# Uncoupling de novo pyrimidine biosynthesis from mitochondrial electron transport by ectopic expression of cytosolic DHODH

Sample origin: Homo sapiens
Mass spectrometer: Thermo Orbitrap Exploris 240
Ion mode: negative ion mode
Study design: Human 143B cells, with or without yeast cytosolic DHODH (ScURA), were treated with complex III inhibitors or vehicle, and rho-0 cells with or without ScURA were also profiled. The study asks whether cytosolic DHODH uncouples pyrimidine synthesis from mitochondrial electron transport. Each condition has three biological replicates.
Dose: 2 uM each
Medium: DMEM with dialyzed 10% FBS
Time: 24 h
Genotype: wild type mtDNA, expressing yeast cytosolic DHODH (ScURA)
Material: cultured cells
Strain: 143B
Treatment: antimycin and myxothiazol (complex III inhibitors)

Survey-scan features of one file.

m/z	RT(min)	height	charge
394.871	13.94	1.5e5	-
285.271	13.95	1.8e5	-
428.822	13.97	2.0e5	-
185.155	13.97	1.9e5	-
410.849	13.97	1.8e5	-
78.959	13.99	4.2e5	-
230.914	13.99	2.7e5	-
234.936	14.02	2.5e5	-
113.024	14.02	1.2e5	-
406.839	14.02	1.1e5	-
570.848	14.03	9.2e5	-
131.071	14.03	1.8e5	-
60.987	14.05	6.3e5	-
61.000	14.05	5.2e5	-
88.004	14.05	1.6e5	-
61.007	14.05	1.4e5	-
226.865	14.06	3.6e5	-
768.794	14.06	3.1e5	-
658.830	14.06	2.1e5	-
156.946	14.09	1.4e6	-
592.830	14.09	6.1e5	-
213.150	14.09	1.9e5	-
255.237	14.11	2.4e5	-
131.035	14.11	1.5e5	-
255.224	14.13	1.4e5	-
394.884	14.14	1.2e6	-
416.866	14.14	9.3e5	-
614.812	14.14	4.1e5	-
636.794	14.14	4.0e5	-
460.830	14.14	3.2e5	-
427.857	14.14	2.3e5	-
438.848	14.16	8.6e5	-
478.840	14.16	2.9e5	-
359.871	14.16	2.2e5	-
324.885	14.17	4.8e5	-
162.982	14.17	2.8e5	-
85.029	14.17	1.8e5	-
500.822	14.17	1.3e5	-
544.812	14.19	3.1e5	-
84.009	14.19	2.8e5	-
392.857	14.19	1.7e5	-
112.986	14.20	1.5e6	-
60.009	14.20	9.7e5	-
525.809	14.20	7.6e5	-
558.795	14.20	6.0e5	-
452.830	14.20	5.9e5	-
419.844	14.20	5.8e5	-
472.827	14.20	5.7e5	-
505.813	14.20	5.4e5	-
346.866	14.20	4.7e5	-
388.857	14.20	4.1e5	-
366.862	14.20	3.4e5	-
426.849	14.22	1.5e6	-
140.978	14.22	1.2e6	-
86.975	14.22	7.1e5	-
770.723	14.22	3.3e5	-
340.881	14.24	7.0e5	-
664.759	14.24	5.6e5	-
281.160	14.24	2.1e5	-
771.403	14.25	5.3e5	-
627.786	14.25	3.3e5	-
678.770	14.25	3.0e5	-
736.082	14.27	6.0e5	-
60.999	14.27	4.9e5	-
499.827	14.27	4.7e5	-
665.438	14.27	4.3e5	-
806.725	14.27	4.2e5	-
850.705	14.27	3.1e5	-
764.738	14.28	4.5e5	-
700.760	14.28	4.4e5	-
711.756	14.28	3.5e5	-
855.376	14.28	3.4e5	-
226.864	14.30	4.7e5	-
218.920	14.31	4.5e5	-
91.022	14.33	1.0e6	-
430.992	14.33	2.0e5	-
236.931	14.34	1.1e6	-
142.982	14.34	3.1e5	-
661.448	14.34	2.0e5	-
61.004	14.37	2.0e5	-
82.975	14.39	3.4e5	-
85.030	14.39	2.7e5	-
536.813	14.41	7.8e5	-
185.971	14.41	6.7e5	-
287.899	14.41	3.5e5	-
100.217	14.41	3.0e5	-
258.913	14.42	1.5e6	-
189.943	14.42	1.0e6	-
228.939	14.42	8.5e5	-
123.971	14.42	6.9e5	-
340.881	14.44	1.1e6	-
100.002	14.44	1.1e6	-
373.867	14.44	1.0e6	-
392.854	14.44	5.4e5	-
190.955	14.44	4.0e5	-
691.760	14.45	6.4e5	-
246.898	14.45	4.4e5	-
83.724	14.45	4.3e5	-
354.892	14.47	9.8e5	-
605.792	14.47	9.0e5	-
86.975	14.47	8.4e5	-
754.750	14.47	8.4e5	-
91.637	14.47	8.3e5	-
830.737	14.47	8.1e5	-
860.380	14.47	8.0e5	-
878.208	14.47	7.8e5	-
810.071	14.47	7.7e5	-
822.752	14.47	7.3e5	-
499.827	14.47	7.3e5	-
186.972	14.47	5.6e5	-
845.722	14.47	5.4e5	-
547.828	14.48	1.5e6	-
792.240	14.48	1.4e6	2
163.963	14.48	1.1e6	-
270.929	14.48	9.9e5	-
752.766	14.48	9.6e5	-
719.428	14.48	9.2e5	-
303.909	14.48	9.1e5	-
711.433	14.48	8.9e5	-
684.108	14.48	8.1e5	-
648.118	14.48	7.9e5	-
895.367	14.48	6.9e5	-
717.445	14.48	6.7e5	-
705.797	14.48	6.6e5	-
79.863	14.48	6.3e5	-
83.724	14.48	5.2e5	-
323.905	14.48	5.1e5	-
642.777	14.48	3.4e5	-
269.928	14.50	1.6e6	-
100.002	14.50	1.6e6	-
334.909	14.50	9.0e5	-
315.401	14.50	8.7e5	-
795.414	14.50	8.6e5	-
342.895	14.50	8.1e5	-
162.964	14.50	7.4e5	-
774.748	14.50	6.7e5	-
100.217	14.50	6.7e5	-
697.280	14.50	5.7e5	-
711.756	14.50	5.3e5	-
124.972	14.50	5.0e5	-
82.975	14.50	4.6e5	-
183.984	14.51	1.8e6	-
621.815	14.51	1.5e6	-
825.226	14.51	1.4e6	-
655.289	14.51	1.3e6	-
585.796	14.51	1.2e6	-
440.885	14.51	9.0e5	-
526.840	14.51	8.0e5	-
689.451	14.51	7.9e5	-
320.885	14.51	7.3e5	-
732.426	14.51	7.2e5	-
747.788	14.51	7.0e5	-
692.781	14.51	6.5e5	-
311.930	14.51	6.2e5	-
165.973	14.51	5.9e5	-
76.198	14.51	5.7e5	-
898.204	14.51	4.7e5	-
676.112	14.51	4.6e5	-
602.807	14.51	3.3e5	-
161.976	14.51	2.5e5	-
393.863	14.53	1.6e6	-
873.377	14.53	1.6e6	-
789.737	14.53	1.3e6	-
663.806	14.53	1.1e6	-
746.754	14.53	9.6e5	-
91.637	14.53	9.4e5	-
738.111	14.53	9.2e5	-
825.059	14.53	9.1e5	3
632.805	14.53	8.5e5	-
744.742	14.53	8.0e5	-
356.903	14.53	7.6e5	-
454.351	14.53	7.3e5	2
180.926	14.53	7.2e5	-
440.851	14.53	7.1e5	-
548.827	14.53	7.1e5	-
710.117	14.53	5.6e5	-
652.814	14.53	5.6e5	-
559.828	14.53	4.7e5	-
73.726	14.53	3.6e5	-
683.773	14.55	1.3e6	-
378.885	14.55	1.3e6	-
739.427	14.55	1.2e6	3
271.938	14.55	1.0e6	-
658.774	14.55	1.0e6	-
855.724	14.55	1.0e6	-
758.778	14.55	9.9e5	-
552.810	14.55	9.5e5	-
568.832	14.55	9.4e5	-
864.717	14.55	8.5e5	-
817.398	14.55	8.3e5	-
190.944	14.55	7.6e5	-
73.976	14.55	7.6e5	-
697.104	14.55	7.4e5	-
610.824	14.55	7.4e5	-
767.748	14.55	6.4e5	3
315.902	14.55	6.3e5	-
808.755	14.55	6.3e5	-
790.071	14.55	6.1e5	-
286.890	14.55	6.0e5	-
586.817	14.55	5.5e5	-
668.785	14.55	5.1e5	-
335.398	14.56	1.3e6	-
205.966	14.56	1.3e6	-
638.778	14.56	1.3e6	-
704.106	14.56	1.2e6	-
897.703	14.56	1.2e6	-
769.770	14.56	1.1e6	-
780.762	14.56	1.1e6	-
226.862	14.56	1.1e6	-
420.863	14.56	9.0e5	-
719.095	14.56	8.6e5	-
845.223	14.56	8.5e5	-
389.876	14.56	8.0e5	-
537.832	14.56	7.2e5	-
602.307	14.56	7.1e5	-
100.218	14.56	7.1e5	-
811.761	14.56	7.0e5	-
860.715	14.56	6.8e5	-
708.271	14.56	6.5e5	-
352.861	14.56	5.5e5	-
60.986	14.56	5.4e5	-
789.779	14.56	5.1e5	-
64.424	14.56	4.8e5	-
91.971	14.56	3.1e5	-
115.040	14.56	3.0e5	-
800.770	14.58	1.1e6	-
226.864	14.58	1.0e6	-
60.759	14.58	9.5e5	-
754.417	14.58	9.4e5	-
760.094	14.58	9.1e5	-
866.716	14.58	9.1e5	-
62.202	14.58	8.0e5	-
833.743	14.58	7.6e5	-
102.990	14.58	5.2e5	-
255.228	14.58	4.9e5	-
83.724	14.58	4.8e5	-
495.840	14.58	4.8e5	-
811.736	14.58	4.8e5	-
85.750	14.58	3.5e5	-
580.312	14.59	1.7e6	-
479.831	14.59	1.7e6	-
724.773	14.59	1.3e6	-
838.390	14.59	1.3e6	-
145.984	14.59	1.2e6	-
164.964	14.59	1.2e6	-
727.779	14.59	1.1e6	-
387.878	14.59	9.6e5	-
430.848	14.59	8.9e5	-
521.822	14.59	7.6e5	-
527.330	14.59	7.6e5	-
70.311	14.59	7.4e5	-
661.449	14.59	6.3e5	-
705.771	14.59	5.7e5	-
141.981	14.59	5.2e5	-
298.906	14.59	4.9e5	-
446.845	14.61	1.5e6	-
470.841	14.61	1.2e6	-
716.787	14.61	1.2e6	-
314.918	14.61	9.5e5	-
579.823	14.61	8.5e5	-
162.955	14.61	7.3e5	-
207.953	14.61	5.5e5	-
294.893	14.61	5.3e5	-
124.002	14.61	4.5e5	-
142.982	14.61	3.4e5	-
313.917	14.62	1.4e6	-
674.797	14.62	1.0e6	-
364.877	14.62	1.0e6	-
640.779	14.65	1.7e6	-
759.406	14.65	6.3e5	-
609.792	14.65	5.9e5	-
627.787	14.65	3.5e5	-
757.747	14.65	3.0e5	-
587.797	14.67	1.1e6	-
799.725	14.67	6.7e5	-
832.711	14.67	4.9e5	-
768.738	14.67	4.4e5	-
704.766	14.67	3.1e5	-
567.801	14.69	1.5e6	-
693.762	14.69	1.3e6	-
746.742	14.69	8.2e5	-
779.730	14.69	7.6e5	-
662.774	14.69	6.6e5	-
606.788	14.69	3.6e5	-
454.832	14.69	3.2e5	-
840.699	14.70	1.7e6	-
461.836	14.70	1.2e6	-
726.747	14.70	1.1e6	-
95.986	14.70	9.7e5	-
342.882	14.70	8.6e5	-
701.748	14.70	7.6e5	-
575.788	14.70	6.9e5	-
595.784	14.70	6.4e5	-
302.890	14.70	6.1e5	-
668.762	14.70	4.8e5	-
376.370	14.70	3.4e5	-
312.882	14.70	3.3e5	-
287.899	14.70	3.3e5	-
82.975	14.70	3.1e5	-
281.249	14.70	2.8e5	-
434.836	14.70	2.8e5	-
734.735	14.72	1.4e6	-
500.824	14.72	8.6e5	-
681.752	14.72	6.6e5	-
409.356	14.72	6.0e5	-
754.731	14.72	4.6e5	-
787.717	14.72	4.5e5	-
356.374	14.72	3.6e5	-
534.815	14.72	3.3e5	-
78.959	14.72	3.2e5	-
160.949	14.73	1.3e6	-
578.772	14.73	1.2e6	-
750.708	14.73	6.4e5	-
648.766	14.73	6.2e5	-
742.721	14.73	4.7e5	-
394.859	14.73	4.0e5	-
656.754	14.73	3.0e5	-
625.765	14.73	3.0e5	-
486.815	14.73	2.3e5	-
363.859	14.75	1.7e6	-
284.898	14.75	1.5e6	-
383.855	14.75	1.2e6	-
328.888	14.75	7.5e5	-
636.757	14.75	6.3e5	-
856.672	14.75	5.6e5	-
469.823	14.75	5.6e5	-
709.735	14.75	5.1e5	-
583.775	14.75	4.6e5	-
477.810	14.75	4.1e5	-
540.777	14.75	3.3e5	-
87.009	14.75	2.2e5	-
424.828	14.76	1.3e6	1
644.744	14.76	1.2e6	-
352.867	14.76	9.2e5	-
371.846	14.76	9.2e5	-
222.924	14.76	7.1e5	-
288.896	14.76	6.6e5	-
766.682	14.76	5.8e5	-
474.806	14.76	3.9e5	-
352.873	14.76	3.7e5	-
619.745	14.76	3.5e5	-
611.758	14.76	3.3e5	-
446.822	14.76	2.9e5	-
599.749	14.76	2.8e5	1
552.787	14.76	2.4e5	-
372.877	14.76	1.8e5	-
758.695	14.76	1.7e5	-
554.754	14.78	1.1e6	-
516.798	14.78	8.2e5	-
660.718	14.78	5.9e5	-
652.731	14.78	4.0e5	-
490.780	14.78	3.9e5	-
872.646	14.78	3.9e5	-
391.842	14.78	3.5e5	-
485.797	14.78	3.3e5	-
184.929	14.78	3.1e5	-
556.752	14.78	3.1e5	-
388.851	14.78	3.0e5	-
410.833	14.78	2.9e5	-
493.784	14.78	2.4e5	-
580.770	14.78	2.0e5	-
591.762	14.78	1.9e5	-
430.993	14.78	1.8e5	-
180.932	14.79	7.6e5	-
594.746	14.79	6.5e5	-
450.787	14.79	5.3e5	-
344.861	14.79	5.2e5	-
379.833	14.79	3.8e5	-
668.705	14.79	3.2e5	-
380.851	14.79	3.0e5	-
622.762	14.79	3.0e5	-
596.744	14.79	1.8e5	-
488.782	14.81	1.3e6	-
532.772	14.81	5.3e5	-
440.802	14.81	4.9e5	-
140.940	14.81	4.6e5	-
676.692	14.81	4.4e5	-
610.720	14.81	3.9e5	-
300.872	14.81	3.5e5	-
798.630	14.81	2.3e5	-
356.832	14.81	2.0e5	-
196.906	14.81	1.7e5	-
374.843	14.81	1.1e5	-
504.755	14.83	6.5e5	-
548.745	14.83	4.9e5	-
202.940	14.83	1.8e5	-
488.807	14.83	1.7e5	-
205.160	14.83	1.3e5	-
154.915	14.84	1.1e6	-
109.041	14.84	1.0e6	-
118.958	14.84	6.8e5	-
97.984	14.84	4.1e5	-
426.807	14.84	3.8e5	-
292.828	14.84	3.6e5	-
82.030	14.84	2.8e5	-
400.789	14.84	2.5e5	-
84.009	14.84	2.1e5	-
670.684	14.84	1.8e5	-
588.700	14.84	1.4e5	-
464.763	14.86	1.2e6	-
